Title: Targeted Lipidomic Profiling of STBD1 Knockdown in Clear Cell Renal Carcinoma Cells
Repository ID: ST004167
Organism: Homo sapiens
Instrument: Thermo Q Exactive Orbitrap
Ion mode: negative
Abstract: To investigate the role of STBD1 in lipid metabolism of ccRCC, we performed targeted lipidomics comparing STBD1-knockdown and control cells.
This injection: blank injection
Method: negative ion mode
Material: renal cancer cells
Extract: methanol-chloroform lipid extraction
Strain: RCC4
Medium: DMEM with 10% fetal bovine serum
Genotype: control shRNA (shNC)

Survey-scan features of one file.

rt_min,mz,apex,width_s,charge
7.45,299.2232,1.1e4,29,-
7.45,269.1395,1.1e4,29,-
7.48,732.5189,7.6e4,6,1
7.48,745.5039,4.5e4,16,1
7.48,869.5270,3.2e4,10,-
7.48,747.5662,3.0e4,11,-
7.48,892.6013,2.1e4,8,-
7.48,810.5354,2.1e4,11,-
7.48,225.1130,1.8e4,21,-
7.48,255.8221,1.8e4,26,-
7.48,341.2699,1.4e4,66,-
7.48,438.8740,1.2e4,26,-
7.48,957.5077,1.1e4,10,-
7.50,951.5219,4.7e4,8,-
7.50,1168.4998,4.3e4,6,-
7.50,886.5180,4.0e4,8,-
7.50,1019.5096,2.3e4,10,-
7.50,1090.4836,2.2e4,6,-
7.50,910.5037,2.1e4,8,-
7.50,889.5200,1.9e4,16,-
7.50,521.9140,1.9e4,16,-
7.50,255.1966,1.8e4,16,-
7.50,995.4659,1.8e4,6,-
7.50,213.0148,1.8e4,21,-
7.50,937.5148,1.6e4,8,-
7.50,323.9094,1.4e4,31,-
7.50,435.8943,1.1e4,29,-
7.53,1032.5238,9.8e4,8,1
7.53,721.5034,7.6e4,10,-
7.53,1100.5117,4.9e4,6,-
7.53,1219.5443,4.3e4,6,-
7.53,954.5080,4.2e4,6,-
7.53,1022.4970,3.4e4,6,-
7.53,895.5425,2.3e4,13,-
7.53,295.2281,2.2e4,53,-
7.53,231.8710,1.7e4,52,-
7.53,227.1651,1.4e4,29,-
7.53,638.8264,1.3e4,53,-
7.53,378.1533,1.3e4,15,-
7.56,795.5183,3.1e4,10,1
7.56,861.5417,2.3e4,21,-
7.58,927.5235,2.7e4,8,-
7.58,297.2072,1.1e4,29,-
7.61,736.5170,3.5e4,11,1
7.61,1189.7563,3.4e4,8,1
7.61,784.5136,2.7e4,11,-
7.61,499.3648,1.1e4,26,-
7.64,547.5079,5.3e4,8,1
7.64,892.5322,4.6e4,10,1
7.64,883.4956,3.7e4,8,-
7.64,960.5198,2.9e4,8,1
7.64,736.4884,1.5e4,6,-
7.64,219.0872,1.3e4,50,-
7.64,873.4639,1.1e4,8,-
7.66,847.5346,6.9e4,10,1
7.66,871.5348,6.4e4,7,1
7.66,815.5062,6.0e4,15,-
7.66,953.5373,6.0e4,8,1
7.66,537.4791,4.1e4,7,-
7.66,1021.5244,2.9e4,8,-
7.66,1089.5125,1.7e4,7,-
7.66,233.1545,1.7e4,23,-
7.66,1465.9733,1.2e4,11,-
7.66,434.8628,1.2e4,12,-
7.66,327.8592,1.0e4,11,-
7.69,1382.8172,7.0e4,6,1
7.69,1191.7697,2.1e4,10,-
7.69,536.8847,1.7e4,13,-
7.69,768.6224,1.5e4,6,-
7.69,594.8393,1.2e4,6,-
7.72,897.5508,7.5e4,8,1
7.72,808.5132,7.0e4,6,1
7.72,718.5479,6.8e4,8,-
7.72,772.5220,2.3e4,11,-
7.72,367.9070,1.5e4,73,-
7.72,289.8857,1.4e4,68,-
7.72,377.2732,1.3e4,19,-
7.72,699.4803,1.2e4,11,-
7.72,257.1395,1.2e4,23,-
7.75,821.5347,1.1e5,23,1
7.75,708.5193,5.4e4,7,1
7.75,1109.6953,4.2e4,7,-
7.75,315.2543,2.1e4,21,-
7.75,306.9378,2.0e4,66,-
7.75,373.2233,2.0e4,10,-
7.75,402.8852,1.6e4,82,-
7.77,1243.7429,1.1e5,6,1
7.77,911.4990,5.8e4,6,-
7.77,969.6093,5.5e4,6,-
7.77,1367.7483,3.3e4,6,-
7.77,868.5333,3.2e4,8,-
7.77,221.0242,1.6e4,10,-
7.77,831.4932,1.6e4,7,-
7.77,1019.4673,1.1e4,13,-
7.77,267.8479,1.0e4,31,-
7.80,762.5311,7.3e4,15,-
7.80,977.4959,3.9e4,15,-
7.83,238.8914,4.4e4,15,-
7.85,754.5809,1.1e5,6,-
7.85,771.5154,7.2e4,8,-
